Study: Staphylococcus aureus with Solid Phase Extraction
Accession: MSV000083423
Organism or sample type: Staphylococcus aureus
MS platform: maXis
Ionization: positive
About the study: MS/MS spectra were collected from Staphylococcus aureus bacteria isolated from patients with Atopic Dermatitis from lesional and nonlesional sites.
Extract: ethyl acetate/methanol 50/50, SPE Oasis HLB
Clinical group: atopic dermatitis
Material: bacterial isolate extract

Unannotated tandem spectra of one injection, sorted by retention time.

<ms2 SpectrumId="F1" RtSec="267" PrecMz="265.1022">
<mz_values>210.125 222.927 249.210 259.993 265.103</mz_values>
<intensity_values>0.078 0.062 0.111 0.055 1.000</intensity_values>
</ms2>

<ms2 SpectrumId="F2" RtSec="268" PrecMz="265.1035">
<mz_values>173.154 239.052 247.104 247.236 262.003 263.162 265.102</mz_values>
<intensity_values>0.077 0.084 0.084 0.056 0.019 0.073 1.000</intensity_values>
</ms2>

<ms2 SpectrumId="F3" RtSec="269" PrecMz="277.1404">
<mz_values>212.889 215.059 233.130 250.019 272.851 277.141</mz_values>
<intensity_values>0.122 0.147 0.087 0.138 0.060 1.000</intensity_values>
</ms2>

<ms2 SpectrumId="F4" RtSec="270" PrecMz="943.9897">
<mz_values>245.107 265.102 269.112 283.076 324.718 325.111 337.097 344.171 396.263 545.320 558.083 606.127 608.198 643.997 645.313 651.824 759.172 852.789 919.472 941.481 942.203 944.001</mz_values>
<intensity_values>0.069 0.090 0.077 0.047 0.047 0.056 0.043 0.068 0.078 0.059 0.065 0.038 0.100 0.050 0.038 0.037 0.037 0.082 0.060 0.052 0.046 1.000</intensity_values>
</ms2>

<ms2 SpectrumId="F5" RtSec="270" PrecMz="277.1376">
<mz_values>107.962 113.049 117.070 118.069 183.917 204.094 216.968 233.135 235.128 237.018 249.036 254.068 277.141</mz_values>
<intensity_values>0.071 0.111 0.100 0.086 0.115 0.076 0.065 0.167 0.079 0.056 0.068 0.076 1.000</intensity_values>
</ms2>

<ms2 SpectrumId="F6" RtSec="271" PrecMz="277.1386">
<mz_values>99.987 191.081 201.055 235.129 236.969 250.880 254.858 257.962 259.125 277.137</mz_values>
<intensity_values>0.175 0.199 0.151 0.275 0.227 0.048 0.117 0.137 0.189 1.000</intensity_values>
</ms2>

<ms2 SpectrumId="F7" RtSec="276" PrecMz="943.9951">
<mz_values>155.075 227.275 240.083 361.971 362.809 370.061 370.217 410.907 424.476 470.941 478.177 536.072 657.995 740.982 802.844 941.472 943.993</mz_values>
<intensity_values>0.170 0.062 0.105 0.154 0.163 0.056 0.134 0.088 0.131 0.118 0.114 0.065 0.091 0.085 0.098 0.170 1.000</intensity_values>
</ms2>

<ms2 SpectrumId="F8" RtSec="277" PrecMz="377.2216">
<mz_values>337.168 337.210 355.163 355.190 373.439 377.220</mz_values>
<intensity_values>0.050 0.092 0.022 0.130 0.045 1.000</intensity_values>
</ms2>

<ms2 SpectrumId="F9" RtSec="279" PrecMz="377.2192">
<mz_values>278.185 293.164 315.130 321.104 334.019 337.178 337.208 339.251 339.857 355.067 355.196 357.162 358.191 375.268 377.222</mz_values>
<intensity_values>0.059 0.041 0.087 0.048 0.068 0.043 0.037 0.022 0.029 0.057 0.078 0.081 0.056 0.060 1.000</intensity_values>
</ms2>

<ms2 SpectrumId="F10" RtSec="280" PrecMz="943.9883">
<mz_values>95.011 251.013 277.069 367.238 489.916 502.817 516.826 523.214 536.255 611.245 622.121 628.741 747.036 886.406 902.157 909.133 941.140 942.434 943.992</mz_values>
<intensity_values>0.046 0.065 0.098 0.068 0.053 0.050 0.041 0.049 0.030 0.052 0.035 0.035 0.053 0.054 0.045 0.038 0.073 0.046 1.000</intensity_values>
</ms2>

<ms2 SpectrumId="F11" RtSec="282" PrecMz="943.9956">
<mz_values>95.086 147.053 161.132 173.135 177.039 229.203 231.175 247.203 253.192 269.070 306.093 323.098 423.367 424.346 441.372 442.372 581.385 599.378 617.408 621.457 636.422 944.004</mz_values>
<intensity_values>0.109 0.098 0.112 0.109 0.100 0.162 0.095 0.137 0.103 0.076 0.114 0.176 0.196 0.196 0.337 0.114 0.078 0.131 0.084 0.096 0.106 1.000</intensity_values>
</ms2>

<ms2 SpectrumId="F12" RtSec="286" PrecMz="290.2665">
<mz_values>124.087 133.962 190.091 197.035 242.239 243.244 257.012</mz_values>
<intensity_values>0.696 0.739 0.304 0.696 0.609 1.000 0.594</intensity_values>
</ms2>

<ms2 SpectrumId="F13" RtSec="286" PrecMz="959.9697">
<mz_values>250.144 312.234 369.074 427.002 453.946 535.757 553.321 612.690 675.978 677.955 681.828 694.990 721.776 746.019 809.008 815.037 843.952 898.270 915.447 957.977 958.017 959.959</mz_values>
<intensity_values>0.121 0.131 0.123 0.075 0.099 0.094 0.115 0.091 0.070 0.083 0.070 0.161 0.142 0.091 0.110 0.091 0.083 0.118 0.080 0.070 0.164 1.000</intensity_values>
</ms2>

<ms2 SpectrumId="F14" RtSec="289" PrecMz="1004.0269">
<mz_values>157.084 293.105 318.926 348.162 365.936 395.215 434.967 513.301 538.003 541.344 549.279 602.999 646.862 651.030 865.060 878.532 884.774 902.193 927.775 940.596 944.000 945.005</mz_values>
<intensity_values>0.112 0.102 0.099 0.126 0.109 0.119 0.139 0.143 0.228 0.119 0.109 0.150 0.139 0.088 0.112 0.112 0.102 0.085 0.092 0.088 1.000 0.279</intensity_values>
</ms2>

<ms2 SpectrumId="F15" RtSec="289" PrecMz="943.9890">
<mz_values>140.977 155.049 347.011 455.811 480.497 602.979 623.124 677.247 707.016 766.926 809.118 816.963 826.765 895.650 901.981 943.990</mz_values>
<intensity_values>0.084 0.103 0.053 0.057 0.126 0.101 0.093 0.053 0.062 0.082 0.043 0.025 0.064 0.059 0.132 1.000</intensity_values>
</ms2>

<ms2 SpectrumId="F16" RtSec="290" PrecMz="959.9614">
<mz_values>297.069 335.906 376.197 447.923 455.248 461.797 467.181 483.050 519.245 524.268 565.940 632.729 677.976 706.973 783.279 790.000 800.993 880.957 897.945 957.942 957.981 959.959</mz_values>
<intensity_values>0.419 0.198 0.270 0.158 0.203 0.162 0.239 0.149 0.185 0.176 0.176 0.131 0.189 0.099 0.131 0.108 0.135 0.126 0.198 0.189 0.243 1.000</intensity_values>
</ms2>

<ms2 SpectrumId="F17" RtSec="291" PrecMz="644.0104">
<mz_values>155.071 332.072 336.169 337.141 357.832 411.944 505.749 555.093 577.104 644.013</mz_values>
<intensity_values>0.111 0.035 0.135 0.065 0.070 0.065 0.068 0.076 0.111 1.000</intensity_values>
</ms2>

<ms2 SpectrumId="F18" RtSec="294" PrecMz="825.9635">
<mz_values>165.920 203.051 227.907 229.925 268.880 269.202 282.150 301.021 378.702 417.957 431.917 449.919 469.952 471.916 533.964 581.932 657.933 675.951 678.002 694.956 767.477 825.965</mz_values>
<intensity_values>0.098 0.097 0.075 0.085 0.086 0.071 0.115 0.105 0.078 0.076 0.076 0.098 0.110 0.081 0.086 0.092 0.071 0.119 0.083 0.075 0.080 1.000</intensity_values>
</ms2>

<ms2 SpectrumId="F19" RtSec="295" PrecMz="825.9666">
<mz_values>254.964 258.965 263.899 289.907 290.940 297.943 315.898 337.896 339.895 342.920 359.901 365.942 419.686 449.920 467.911 479.955 583.965 665.721 693.930 693.981 794.077 825.969</mz_values>
<intensity_values>0.109 0.072 0.081 0.059 0.082 0.070 0.057 0.094 0.124 0.055 0.109 0.072 0.050 0.059 0.059 0.055 0.077 0.102 0.081 0.052 0.077 1.000</intensity_values>
</ms2>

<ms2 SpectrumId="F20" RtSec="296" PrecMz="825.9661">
<mz_values>120.083 173.082 176.988 228.929 263.905 264.887 273.896 274.932 292.156 299.050 309.861 319.933 336.883 337.901 341.904 346.933 409.894 429.907 471.944 581.935 758.925 825.964</mz_values>
<intensity_values>0.135 0.098 0.161 0.161 0.111 0.102 0.104 0.119 0.080 0.106 0.102 0.104 0.095 0.078 0.080 0.089 0.085 0.080 0.095 0.252 0.080 1.000</intensity_values>
</ms2>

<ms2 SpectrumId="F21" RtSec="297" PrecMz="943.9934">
<mz_values>217.795 267.040 292.098 369.091 391.013 428.217 472.956 527.113 529.234 529.291 605.274 815.019 881.638 882.900 886.065 943.991</mz_values>
<intensity_values>0.063 0.106 0.071 0.049 0.069 0.059 0.076 0.108 0.043 0.022 0.041 0.063 0.039 0.080 0.043 1.000</intensity_values>
</ms2>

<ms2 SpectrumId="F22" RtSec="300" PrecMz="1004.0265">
<mz_values>244.085 272.171 288.926 295.198 302.833 342.213 421.250 433.942 456.148 525.195 581.000 585.303 679.935 694.928 740.624 753.987 766.648 771.555 813.069 943.998 944.991 946.008</mz_values>
<intensity_values>0.139 0.097 0.097 0.115 0.124 0.133 0.124 0.094 0.076 0.119 0.092 0.083 0.110 0.085 0.081 0.079 0.110 0.090 0.090 1.000 0.285 0.079</intensity_values>
</ms2>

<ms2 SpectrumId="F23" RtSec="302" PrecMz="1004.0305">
<mz_values>173.081 176.032 187.070 293.037 437.181 456.155 457.166 461.045 474.153 490.165 555.099 564.324 587.235 633.852 741.152 914.527 921.016 922.034 943.911 943.987 944.992 978.633</mz_values>
<intensity_values>0.104 0.077 0.073 0.100 0.090 0.067 0.077 0.075 0.117 0.075 0.077 0.077 0.086 0.165 0.071 0.083 0.083 0.071 0.073 1.000 0.146 0.063</intensity_values>
</ms2>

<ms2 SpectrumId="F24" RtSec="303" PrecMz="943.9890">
<mz_values>252.129 270.949 439.013 482.792 496.273 621.340 681.072 685.849 696.352 767.430 831.790 848.956 880.897 943.988</mz_values>
<intensity_values>0.056 0.072 0.052 0.061 0.056 0.046 0.027 0.040 0.040 0.072 0.029 0.037 0.017 1.000</intensity_values>
</ms2>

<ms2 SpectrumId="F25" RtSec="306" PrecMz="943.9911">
<mz_values>212.963 229.904 272.138 274.181 306.840 346.923 357.243 368.984 461.193 534.882 575.006 576.994 594.778 602.018 678.950 735.053 790.010 814.820 858.989 892.886 940.967 943.988</mz_values>
<intensity_values>0.121 0.066 0.066 0.112 0.084 0.124 0.066 0.073 0.059 0.093 0.051 0.040 0.086 0.040 0.053 0.060 0.080 0.044 0.095 0.046 0.066 1.000</intensity_values>
</ms2>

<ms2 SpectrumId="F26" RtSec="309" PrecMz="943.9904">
<mz_values>231.118 352.964 405.017 436.925 442.965 557.116 577.304 589.175 593.847 595.040 675.022 726.749 741.077 749.300 751.147 785.996 798.912 883.301 905.297 943.994</mz_values>
<intensity_values>0.110 0.085 0.060 0.159 0.126 0.190 0.060 0.060 0.091 0.148 0.118 0.069 0.066 0.033 0.033 0.135 0.066 0.049 0.074 1.000</intensity_values>
</ms2>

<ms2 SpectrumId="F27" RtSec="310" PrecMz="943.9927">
<mz_values>306.979 323.190 372.985 435.207 437.184 551.618 589.067 694.009 789.979 863.321 887.152 918.782 922.033 944.005</mz_values>
<intensity_values>0.060 0.107 0.109 0.060 0.056 0.031 0.048 0.093 0.093 0.050 0.050 0.060 0.066 1.000</intensity_values>
</ms2>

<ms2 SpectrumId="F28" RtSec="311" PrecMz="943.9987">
<mz_values>266.882 296.845 437.199 582.397 678.968 706.384 706.996 826.142 942.490 943.992</mz_values>
<intensity_values>0.078 0.123 0.050 0.101 0.094 0.141 0.057 0.050 0.059 1.000</intensity_values>
</ms2>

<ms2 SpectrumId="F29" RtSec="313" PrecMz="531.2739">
<mz_values>91.054 118.085 119.085 120.088 133.063 135.079 235.145 243.097 263.125 264.132 307.119 397.199 398.199 411.177 531.271</mz_values>
<intensity_values>0.026 0.031 1.000 0.106 0.121 0.024 0.035 0.032 0.228 0.028 0.043 0.098 0.031 0.047 0.301</intensity_values>
</ms2>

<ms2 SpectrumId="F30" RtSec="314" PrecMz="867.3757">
<mz_values>415.206 453.166 454.168 455.124 455.168</mz_values>
<intensity_values>0.024 1.000 0.274 0.027 0.106</intensity_values>
</ms2>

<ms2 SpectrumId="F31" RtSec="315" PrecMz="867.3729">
<mz_values>323.979 437.196 450.093 453.084 453.164 454.168 455.162 456.164 457.178 596.049 689.014 807.744 812.936</mz_values>
<intensity_values>0.028 0.030 0.030 0.022 1.000 0.195 0.127 0.043 0.032 0.021 0.023 0.022 0.022</intensity_values>
</ms2>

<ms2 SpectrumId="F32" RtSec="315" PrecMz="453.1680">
<mz_values>295.112 313.178 314.204 415.391 453.167</mz_values>
<intensity_values>0.051 0.026 0.068 0.071 1.000</intensity_values>
</ms2>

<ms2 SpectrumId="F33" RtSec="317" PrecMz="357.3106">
<mz_values>98.062 133.097 267.095 288.918 294.847 297.196 298.012 298.081 311.309 332.231 340.274 342.075 357.313</mz_values>
<intensity_values>0.079 0.164 0.029 0.106 0.086 0.137 0.115 0.099 0.077 0.106 0.088 0.088 1.000</intensity_values>
</ms2>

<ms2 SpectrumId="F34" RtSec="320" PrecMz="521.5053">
<mz_values>145.017 191.032 217.090 262.926 346.219 378.021 379.135 395.418 403.178 406.185 423.986 437.187 437.803 451.498 453.161 458.985 465.863 480.483 490.808 498.496 507.500 508.511</mz_values>
<intensity_values>0.167 0.176 0.176 0.195 0.204 0.190 0.201 0.161 0.173 0.184 0.187 0.402 0.159 0.193 0.184 0.170 0.176 0.598 0.173 1.000 0.473 0.252</intensity_values>
</ms2>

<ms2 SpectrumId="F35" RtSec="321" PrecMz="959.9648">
<mz_values>264.927 349.696 389.102 483.225 488.675 568.904 667.227 769.985 812.926 884.047 934.486 937.849 957.992 959.975</mz_values>
<intensity_values>0.136 0.086 0.052 0.039 0.034 0.091 0.093 0.050 0.107 0.077 0.079 0.075 0.247 1.000</intensity_values>
</ms2>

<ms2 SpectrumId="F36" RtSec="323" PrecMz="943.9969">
<mz_values>278.037 292.949 323.897 437.171 440.038 495.128 654.006 672.953 723.150 774.156 778.079 887.073 909.103 944.001</mz_values>
<intensity_values>0.121 0.119 0.035 0.091 0.074 0.069 0.104 0.072 0.039 0.093 0.033 0.039 0.124 1.000</intensity_values>
</ms2>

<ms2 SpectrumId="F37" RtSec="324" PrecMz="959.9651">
<mz_values>159.099 321.934 422.875 426.206 473.063 487.043 511.092 512.395 543.007 557.938 602.031 674.764 677.996 678.952 798.554 831.009 902.001 940.926 957.826 957.998 958.056 959.978</mz_values>
<intensity_values>0.131 0.154 0.110 0.102 0.099 0.105 0.105 0.093 0.078 0.081 0.096 0.151 0.087 0.137 0.142 0.096 0.119 0.192 0.122 0.230 0.087 1.000</intensity_values>
</ms2>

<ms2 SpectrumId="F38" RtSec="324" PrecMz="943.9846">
<mz_values>122.982 282.949 386.980 513.286 549.970 550.202 632.905 733.938 943.992</mz_values>
<intensity_values>0.075 0.038 0.040 0.054 0.063 0.042 0.025 0.068 1.000</intensity_values>
</ms2>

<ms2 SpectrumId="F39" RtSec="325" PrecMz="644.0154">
<mz_values>261.104 302.959 308.080 321.201 347.220 349.023 385.168 438.194 449.169 477.805 507.004 545.317 599.458 604.916 606.991 635.057 644.007</mz_values>
<intensity_values>0.097 0.069 0.072 0.063 0.065 0.103 0.046 0.046 0.103 0.065 0.061 0.046 0.070 0.061 0.044 0.086 1.000</intensity_values>
</ms2>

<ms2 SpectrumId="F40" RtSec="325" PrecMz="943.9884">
<mz_values>243.127 359.184 363.196 379.164 398.203 431.010 455.201 582.049 673.762 776.292 845.041 865.142 869.005 882.706 905.764 942.052 943.995</mz_values>
<intensity_values>0.098 0.079 0.068 0.098 0.111 0.064 0.055 0.077 0.034 0.094 0.115 0.055 0.053 0.064 0.053 0.049 1.000</intensity_values>
</ms2>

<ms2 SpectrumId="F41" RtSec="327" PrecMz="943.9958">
<mz_values>140.066 394.029 433.017 469.983 481.142 727.961 730.920 817.041 850.044 942.062 943.999</mz_values>
<intensity_values>0.131 0.099 0.101 0.122 0.107 0.101 0.024 0.103 0.124 0.094 1.000</intensity_values>
</ms2>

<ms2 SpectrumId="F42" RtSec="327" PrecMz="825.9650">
<mz_values>207.105 263.901 264.880 272.937 335.904 337.891 339.893 357.912 358.896 380.912 416.023 469.127 531.104 581.926 693.929 694.713 694.946 715.989 740.269 768.255 824.116 825.963</mz_values>
<intensity_values>0.132 0.175 0.183 0.117 0.152 0.132 0.160 0.120 0.143 0.169 0.140 0.123 0.112 0.310 0.169 0.186 0.172 0.115 0.149 0.109 0.123 1.000</intensity_values>
</ms2>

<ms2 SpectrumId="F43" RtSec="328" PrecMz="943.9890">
<mz_values>478.898 520.829 623.227 708.176 752.043 839.501 843.759 943.990</mz_values>
<intensity_values>0.090 0.052 0.041 0.082 0.039 0.103 0.062 1.000</intensity_values>
</ms2>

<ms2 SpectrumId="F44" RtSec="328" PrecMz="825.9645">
<mz_values>236.962 263.906 264.887 270.840 274.926 338.909 338.945 360.824 469.926 471.914 486.124 547.037 559.939 578.980 581.927 674.498 693.950 694.969 756.766 789.984 821.942 825.966</mz_values>
<intensity_values>0.190 0.278 0.246 0.143 0.242 0.151 0.262 0.190 0.226 0.147 0.202 0.131 0.139 0.190 0.175 0.131 0.476 0.139 0.190 0.294 0.143 1.000</intensity_values>
</ms2>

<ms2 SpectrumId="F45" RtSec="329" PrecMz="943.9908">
<mz_values>201.106 333.158 410.018 773.956 885.526 904.878 943.992</mz_values>
<intensity_values>0.112 0.074 0.065 0.054 0.049 0.079 1.000</intensity_values>
</ms2>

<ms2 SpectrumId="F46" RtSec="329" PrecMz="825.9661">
<mz_values>198.969 234.915 245.885 266.883 272.166 315.182 321.933 335.907 337.901 393.309 451.903 469.942 579.918 581.921 665.283 693.970 758.333 780.917 789.044 821.951 823.988 825.960</mz_values>
<intensity_values>0.101 0.099 0.214 0.129 0.105 0.158 0.135 0.101 0.082 0.117 0.078 0.138 0.113 0.096 0.144 0.090 0.090 0.080 0.092 0.090 0.086 1.000</intensity_values>
</ms2>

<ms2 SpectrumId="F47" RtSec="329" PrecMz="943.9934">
<mz_values>243.151 303.045 307.093 323.256 396.988 460.980 478.838 722.945 824.961 825.362 941.344 943.997</mz_values>
<intensity_values>0.048 0.090 0.048 0.099 0.087 0.041 0.070 0.052 0.020 0.060 0.047 1.000</intensity_values>
</ms2>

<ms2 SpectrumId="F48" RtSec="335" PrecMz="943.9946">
<mz_values>445.164 446.886 451.206 523.485 590.115 749.031 789.043 812.720 827.944 835.728 862.032 866.880 898.992 901.024 943.988</mz_values>
<intensity_values>0.075 0.096 0.122 0.068 0.119 0.040 0.063 0.049 0.049 0.134 0.096 0.080 0.026 0.075 1.000</intensity_values>
</ms2>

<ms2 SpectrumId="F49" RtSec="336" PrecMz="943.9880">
<mz_values>274.925 280.224 294.897 324.783 344.177 382.836 390.951 423.191 520.142 540.875 568.227 723.398 802.617 841.985 887.505 942.187 943.992</mz_values>
<intensity_values>0.032 0.086 0.041 0.093 0.070 0.038 0.046 0.056 0.044 0.025 0.075 0.041 0.020 0.032 0.046 0.024 1.000</intensity_values>
</ms2>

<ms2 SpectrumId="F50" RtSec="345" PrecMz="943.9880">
<mz_values>243.075 244.091 384.771 479.074 699.113 830.921 857.077 879.004 943.999</mz_values>
<intensity_values>0.108 0.056 0.025 0.064 0.056 0.023 0.019 0.020 1.000</intensity_values>
</ms2>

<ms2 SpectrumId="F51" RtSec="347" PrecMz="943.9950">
<mz_values>205.108 301.937 331.144 372.119 420.656 503.284 626.058 672.864 697.986 901.987 919.694 923.200 943.993</mz_values>
<intensity_values>0.150 0.177 0.033 0.122 0.152 0.165 0.065 0.125 0.085 0.075 0.033 0.088 1.000</intensity_values>
</ms2>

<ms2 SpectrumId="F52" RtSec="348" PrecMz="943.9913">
<mz_values>446.779 474.062 516.973 540.302 574.723 581.961 661.043 826.472 900.868 914.407 930.114 942.103 942.383 943.989</mz_values>
<intensity_values>0.083 0.061 0.078 0.060 0.022 0.080 0.044 0.065 0.041 0.060 0.029 0.039 0.060 1.000</intensity_values>
</ms2>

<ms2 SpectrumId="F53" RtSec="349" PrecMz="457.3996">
<mz_values>247.887 254.941 296.992 299.003 343.812 396.194 457.400</mz_values>
<intensity_values>0.161 0.031 0.181 0.110 0.122 0.122 1.000</intensity_values>
</ms2>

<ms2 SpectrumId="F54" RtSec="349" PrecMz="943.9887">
<mz_values>164.927 309.187 361.001 382.979 481.997 551.260 847.971 865.026 867.031 884.816 925.013 943.989</mz_values>
<intensity_values>0.083 0.105 0.073 0.096 0.092 0.036 0.043 0.041 0.075 0.043 0.049 1.000</intensity_values>
</ms2>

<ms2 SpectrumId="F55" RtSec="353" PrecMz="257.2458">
<mz_values>239.170 257.245</mz_values>
<intensity_values>0.322 1.000</intensity_values>
</ms2>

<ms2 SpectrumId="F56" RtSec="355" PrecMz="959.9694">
<mz_values>301.202 323.190 355.190 365.095 404.899 418.010 480.658 559.243 578.837 653.222 825.971 837.599 840.080 848.908 859.011 876.929 900.022 903.056 917.309 957.933 958.006 959.970</mz_values>
<intensity_values>0.232 0.232 0.228 0.175 0.147 0.171 0.185 0.152 0.190 0.166 0.502 0.171 0.152 0.213 0.171 0.208 0.142 0.171 0.137 0.166 0.355 1.000</intensity_values>
</ms2>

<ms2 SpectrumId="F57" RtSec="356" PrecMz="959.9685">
<mz_values>194.997 263.120 326.912 385.175 401.128 414.991 533.826 644.017 704.957 708.320 767.169 825.942 840.774 856.022 895.980 900.311 900.503 915.041 923.068 958.016 959.970</mz_values>
<intensity_values>0.147 0.134 0.164 0.154 0.161 0.231 0.127 0.124 0.090 0.151 0.110 0.100 0.064 0.174 0.137 0.070 0.050 0.110 0.120 0.338 1.000</intensity_values>
</ms2>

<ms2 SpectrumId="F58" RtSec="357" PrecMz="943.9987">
<mz_values>205.083 256.968 258.993 302.198 518.833 584.976 776.908 786.165 843.870 886.987 943.988</mz_values>
<intensity_values>0.277 0.079 0.202 0.075 0.079 0.119 0.166 0.103 0.111 0.099 1.000</intensity_values>
</ms2>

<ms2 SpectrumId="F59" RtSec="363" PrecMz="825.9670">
<mz_values>185.953 245.899 247.889 250.879 265.901 332.127 339.902 355.905 358.906 407.179 452.924 465.956 467.910 469.932 475.113 486.217 554.490 581.931 645.001 693.971 779.338 825.965</mz_values>
<intensity_values>0.166 0.126 0.189 0.103 0.176 0.181 0.126 0.121 0.151 0.169 0.121 0.123 0.118 0.128 0.136 0.113 0.113 0.141 0.171 0.186 0.123 1.000</intensity_values>
</ms2>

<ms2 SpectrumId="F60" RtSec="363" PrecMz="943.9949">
<mz_values>221.891 273.124 432.854 470.872 596.959 689.406 689.657 738.105 780.801 844.865 942.089 943.988</mz_values>
<intensity_values>0.109 0.158 0.099 0.106 0.059 0.086 0.111 0.119 0.072 0.086 0.114 1.000</intensity_values>
</ms2>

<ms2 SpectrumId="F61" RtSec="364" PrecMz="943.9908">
<mz_values>364.705 393.025 453.176 854.367 893.032 912.825 943.997</mz_values>
<intensity_values>0.054 0.075 0.132 0.048 0.156 0.078 1.000</intensity_values>
</ms2>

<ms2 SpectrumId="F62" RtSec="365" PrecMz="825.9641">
<mz_values>109.104 163.008 170.972 198.979 203.105 227.923 299.919 335.899 339.953 357.883 405.200 469.922 581.923 582.906 691.021 693.940 694.946 695.689 711.944 800.446 808.257 825.963</mz_values>
<intensity_values>0.110 0.108 0.073 0.151 0.073 0.086 0.137 0.080 0.073 0.086 0.082 0.106 0.204 0.088 0.086 0.116 0.141 0.108 0.088 0.073 0.078 1.000</intensity_values>
</ms2>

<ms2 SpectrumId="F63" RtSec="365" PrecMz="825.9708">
<mz_values>206.867 231.064 246.934 290.056 293.122 337.899 363.090 444.128 447.873 449.912 469.878 469.916 581.935 582.921 675.841 680.014 693.960 694.948 695.926 822.609 824.212 825.961</mz_values>
<intensity_values>0.105 0.126 0.098 0.142 0.151 0.096 0.087 0.119 0.084 0.110 0.089 0.110 0.139 0.084 0.110 0.112 0.087 0.126 0.089 0.096 0.135 1.000</intensity_values>
</ms2>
